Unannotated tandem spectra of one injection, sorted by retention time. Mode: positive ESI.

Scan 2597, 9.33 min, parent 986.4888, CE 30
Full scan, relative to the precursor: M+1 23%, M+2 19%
85.102:12 102.128:100

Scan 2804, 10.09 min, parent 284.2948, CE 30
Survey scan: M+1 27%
102.128:1 284.295:100

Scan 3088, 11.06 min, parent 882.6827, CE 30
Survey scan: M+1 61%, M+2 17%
85.102:11 102.128:100

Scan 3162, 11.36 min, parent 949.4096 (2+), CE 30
133.086:14 149.023:95 150.027:6 193.050:100 194.053:7 206.057:6 228.070:78 228.572:17 237.076:36 238.079:5 263.091:11 281.102:60 282.105:5 325.128:7 333.206:12 346.105:32 346.606:14 473.145:9

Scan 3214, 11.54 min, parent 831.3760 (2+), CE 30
133.086:16 149.023:96 150.027:6 193.050:100 194.053:7 206.057:9 228.070:91 228.572:18 237.076:33 238.079:3 263.092:11 281.102:68 282.105:9 333.206:15 346.104:21 346.606:9 473.144:9 517.172:5

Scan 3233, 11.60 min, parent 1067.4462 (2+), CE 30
149.023:88 155.070:15 193.050:100 228.070:79 228.572:4 237.076:36 263.091:11 281.102:73 333.206:32 346.105:52 464.138:13 464.641:3 473.145:12 517.174:3

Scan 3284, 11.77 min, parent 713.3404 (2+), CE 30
102.128:7 133.086:7 149.023:77 193.050:73 228.071:100 237.075:13 263.091:7 281.102:48 333.206:8 346.105:10 448.929:6 467.559:6 473.144:7 499.887:6 618.437:6 814.911:6 1290.038:7 1351.374:7

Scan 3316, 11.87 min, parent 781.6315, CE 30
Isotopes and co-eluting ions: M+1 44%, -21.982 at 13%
102.128:4 184.073:3 381.297:100

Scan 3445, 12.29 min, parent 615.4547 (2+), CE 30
85.102:23 87.045:23 88.113:8 89.060:100 97.102:8 97.257:8 102.068:9 102.128:21 117.091:12 124.081:11 133.086:97 164.815:6 177.112:36 230.855:6 596.600:6 814.080:7 859.416:7 1196.627:6

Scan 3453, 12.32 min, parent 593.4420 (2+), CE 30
85.102:9 87.045:13 88.113:3 89.060:100 97.101:6 97.255:15 102.068:8 102.128:28 103.132:9 117.091:7 124.081:4 133.086:63 155.099:4 177.112:21

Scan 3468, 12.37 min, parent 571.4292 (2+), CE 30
80.055:10 85.102:16 87.045:11 89.060:100 97.255:4 97.258:4 102.068:11 102.128:15 117.091:6 124.081:8 131.071:4 133.086:78 146.094:5 155.099:6 177.112:25 199.125:5 221.138:5

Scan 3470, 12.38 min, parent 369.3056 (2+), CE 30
69.426:15 76.076:16 81.071:12 95.086:4 97.255:9 99.045:4 102.092:10 102.128:13 116.107:100 123.117:62 209.078:19 283.263:44 316.212:51 327.078:8 340.321:66 369.304:23 455.347:8 540.425:11

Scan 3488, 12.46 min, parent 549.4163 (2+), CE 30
80.055:6 85.102:12 87.045:11 88.113:9 89.060:100 97.102:3 97.257:6 102.068:10 102.128:20 103.132:7 117.091:7 124.081:7 131.070:4 133.086:60 146.094:5 155.099:8 177.112:18 221.138:3

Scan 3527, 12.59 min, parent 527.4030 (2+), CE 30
74.097:4 80.055:10 85.102:14 87.045:9 88.113:4 89.060:100 97.256:21 102.068:13 102.128:17 124.081:4 133.086:62 155.099:4 177.112:19

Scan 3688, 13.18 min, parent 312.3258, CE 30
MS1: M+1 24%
312.288:1 312.326:100 312.356:1 312.363:1

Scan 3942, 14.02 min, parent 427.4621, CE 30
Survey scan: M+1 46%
88.113:100 102.128:8 284.295:5

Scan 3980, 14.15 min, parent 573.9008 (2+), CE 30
85.102:7 88.113:27 97.256:9 102.128:100 103.131:7 123.042:7

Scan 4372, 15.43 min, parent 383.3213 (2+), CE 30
62.061:10 69.367:6 69.369:8 76.076:15 81.071:12 97.255:9 102.128:19 116.107:100 123.042:4 123.117:67 241.185:10 311.294:45 316.212:48 368.352:66 383.320:31 438.322:7 455.348:14 568.456:12

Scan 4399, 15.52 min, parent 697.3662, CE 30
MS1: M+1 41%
85.102:15 102.128:100

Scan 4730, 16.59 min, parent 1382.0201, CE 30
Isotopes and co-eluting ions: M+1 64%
184.073:100

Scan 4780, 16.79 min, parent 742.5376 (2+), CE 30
146.982:4 162.956:4 184.074:100

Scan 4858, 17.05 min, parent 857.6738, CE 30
86.097:7 125.000:3 184.073:100 185.077:8 207.998:3

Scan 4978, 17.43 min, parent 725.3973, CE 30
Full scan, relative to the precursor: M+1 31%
85.102:16 102.128:100

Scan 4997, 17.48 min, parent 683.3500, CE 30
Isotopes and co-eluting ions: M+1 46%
59.061:3 60.082:100

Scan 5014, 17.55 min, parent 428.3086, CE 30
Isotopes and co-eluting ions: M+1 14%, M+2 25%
88.113:1 102.128:2 428.308:100

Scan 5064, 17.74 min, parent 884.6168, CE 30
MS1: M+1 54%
86.097:8 184.073:100

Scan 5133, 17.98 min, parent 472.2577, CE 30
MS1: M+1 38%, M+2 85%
88.113:1 102.128:2 360.132:1 472.257:100

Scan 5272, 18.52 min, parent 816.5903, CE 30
86.097:8 184.073:100

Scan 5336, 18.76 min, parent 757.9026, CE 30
86.097:5 184.073:100

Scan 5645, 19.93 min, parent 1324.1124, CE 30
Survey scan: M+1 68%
184.073:100

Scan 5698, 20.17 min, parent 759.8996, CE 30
86.097:5 184.073:100

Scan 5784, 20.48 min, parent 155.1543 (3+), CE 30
57.071:5 58.066:17 67.055:3 69.423:2 71.086:27 72.082:2 81.071:3 86.097:2 95.086:4 97.065:2 98.097:3 109.065:4 109.102:6 111.044:1 127.076:2 137.060:1 137.096:1 155.154:100

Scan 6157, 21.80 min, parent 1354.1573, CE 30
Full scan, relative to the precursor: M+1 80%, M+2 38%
184.074:100

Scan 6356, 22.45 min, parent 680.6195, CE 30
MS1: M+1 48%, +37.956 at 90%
60.082:100 102.128:6

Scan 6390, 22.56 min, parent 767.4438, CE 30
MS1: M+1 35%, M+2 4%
59.061:3 60.082:100

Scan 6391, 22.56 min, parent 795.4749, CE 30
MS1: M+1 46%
71.086:11 88.113:100

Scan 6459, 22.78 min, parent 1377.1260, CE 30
95.086:19 109.968:17 118.051:17 168.163:15 184.073:100 229.198:21 229.209:22 271.992:16 305.211:18 311.278:17 358.311:26 475.407:17 641.002:17 641.587:32 828.768:20 837.058:21 871.441:19 1053.097:22

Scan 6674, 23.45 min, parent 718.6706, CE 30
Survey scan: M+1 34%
71.086:9 88.113:100 184.074:17

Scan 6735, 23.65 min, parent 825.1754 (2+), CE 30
125.000:3 146.982:4 184.073:100 185.077:3 612.607:3 652.600:28 653.604:12 776.593:13 777.596:6

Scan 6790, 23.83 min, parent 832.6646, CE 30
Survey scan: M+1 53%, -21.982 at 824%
88.113:1 102.128:2 184.073:3 652.599:1 832.664:100

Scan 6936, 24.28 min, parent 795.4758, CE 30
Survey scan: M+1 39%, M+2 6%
60.082:100

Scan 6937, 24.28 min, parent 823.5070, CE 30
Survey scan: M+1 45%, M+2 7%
71.086:9 88.113:100 184.073:14

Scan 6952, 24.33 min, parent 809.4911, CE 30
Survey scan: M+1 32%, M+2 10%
57.071:6 74.097:100

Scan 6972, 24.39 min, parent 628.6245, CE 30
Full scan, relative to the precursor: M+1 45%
57.071:5 74.097:100

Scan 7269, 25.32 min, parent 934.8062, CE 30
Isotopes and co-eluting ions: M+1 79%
85.102:15 102.128:100 184.073:4

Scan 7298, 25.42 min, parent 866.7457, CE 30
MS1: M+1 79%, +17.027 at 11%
60.082:100 102.128:3 184.073:21

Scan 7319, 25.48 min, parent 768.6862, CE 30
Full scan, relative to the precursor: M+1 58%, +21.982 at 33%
71.086:5 88.113:100

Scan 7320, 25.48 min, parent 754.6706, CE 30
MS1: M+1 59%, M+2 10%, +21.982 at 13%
57.071:5 74.097:100 102.128:4

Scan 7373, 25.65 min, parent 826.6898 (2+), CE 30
125.000:3 146.982:5 184.073:100 185.077:4 654.616:25 655.620:10 778.608:14 779.612:7 837.683:3

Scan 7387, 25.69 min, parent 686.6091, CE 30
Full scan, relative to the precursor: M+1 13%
59.061:7 60.082:100

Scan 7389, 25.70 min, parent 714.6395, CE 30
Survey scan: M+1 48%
71.086:4 88.113:100

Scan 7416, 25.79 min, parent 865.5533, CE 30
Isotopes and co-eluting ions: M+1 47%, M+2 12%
85.102:18 102.128:100

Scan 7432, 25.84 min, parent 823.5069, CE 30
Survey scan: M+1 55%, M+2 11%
59.061:4 60.082:100

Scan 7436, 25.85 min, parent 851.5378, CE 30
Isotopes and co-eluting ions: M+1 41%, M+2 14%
71.086:11 88.113:100

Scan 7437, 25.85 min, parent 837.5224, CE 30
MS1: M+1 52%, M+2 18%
74.097:100

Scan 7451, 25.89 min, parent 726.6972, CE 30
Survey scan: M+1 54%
85.102:16 102.128:100

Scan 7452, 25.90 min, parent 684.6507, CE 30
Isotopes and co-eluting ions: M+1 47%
59.061:3 60.082:100 102.128:3

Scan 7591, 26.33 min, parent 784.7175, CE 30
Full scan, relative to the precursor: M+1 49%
85.102:12 102.128:100 184.073:5

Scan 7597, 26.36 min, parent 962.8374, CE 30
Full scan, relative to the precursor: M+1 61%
85.102:15 102.128:100

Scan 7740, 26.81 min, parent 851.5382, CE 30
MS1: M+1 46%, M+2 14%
59.061:3 60.082:100

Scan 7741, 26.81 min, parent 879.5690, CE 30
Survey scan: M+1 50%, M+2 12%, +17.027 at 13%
71.086:9 88.113:100

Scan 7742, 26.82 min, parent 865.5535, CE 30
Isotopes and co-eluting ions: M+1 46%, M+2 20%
74.097:100

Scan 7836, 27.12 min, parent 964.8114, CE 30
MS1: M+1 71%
85.102:15 88.113:3 102.128:100

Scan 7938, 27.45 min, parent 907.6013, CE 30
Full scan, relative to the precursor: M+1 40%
71.086:10 88.113:100

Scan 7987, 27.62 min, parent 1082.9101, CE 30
85.102:16 102.128:100

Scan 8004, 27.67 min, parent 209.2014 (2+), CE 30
59.050:1 97.254:1 97.258:1 100.113:1 110.097:2 121.101:1 123.081:1 125.108:2 139.123:8 149.023:9 149.096:1 153.139:2 167.107:1 209.201:100

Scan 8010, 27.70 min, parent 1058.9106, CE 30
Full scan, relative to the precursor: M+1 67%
85.102:17 102.128:100

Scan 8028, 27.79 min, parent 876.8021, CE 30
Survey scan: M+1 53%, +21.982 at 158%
74.097:100

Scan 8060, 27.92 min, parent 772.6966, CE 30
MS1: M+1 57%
85.102:14 102.128:100

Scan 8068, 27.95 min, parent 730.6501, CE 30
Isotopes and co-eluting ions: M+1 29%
59.061:4 60.082:100

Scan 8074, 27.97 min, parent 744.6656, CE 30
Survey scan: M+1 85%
57.071:6 74.097:100

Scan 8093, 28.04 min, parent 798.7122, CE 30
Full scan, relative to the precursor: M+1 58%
85.102:15 102.128:100

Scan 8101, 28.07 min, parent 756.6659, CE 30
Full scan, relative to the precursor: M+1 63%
59.061:6 60.082:100

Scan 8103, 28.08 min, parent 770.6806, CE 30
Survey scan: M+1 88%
57.071:5 74.097:100

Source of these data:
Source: Homo sapiens
MS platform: Thermo Q Exactive Orbitrap
Material: pancreatic cancer cells
Strain: MiaPaCa-2
Extract: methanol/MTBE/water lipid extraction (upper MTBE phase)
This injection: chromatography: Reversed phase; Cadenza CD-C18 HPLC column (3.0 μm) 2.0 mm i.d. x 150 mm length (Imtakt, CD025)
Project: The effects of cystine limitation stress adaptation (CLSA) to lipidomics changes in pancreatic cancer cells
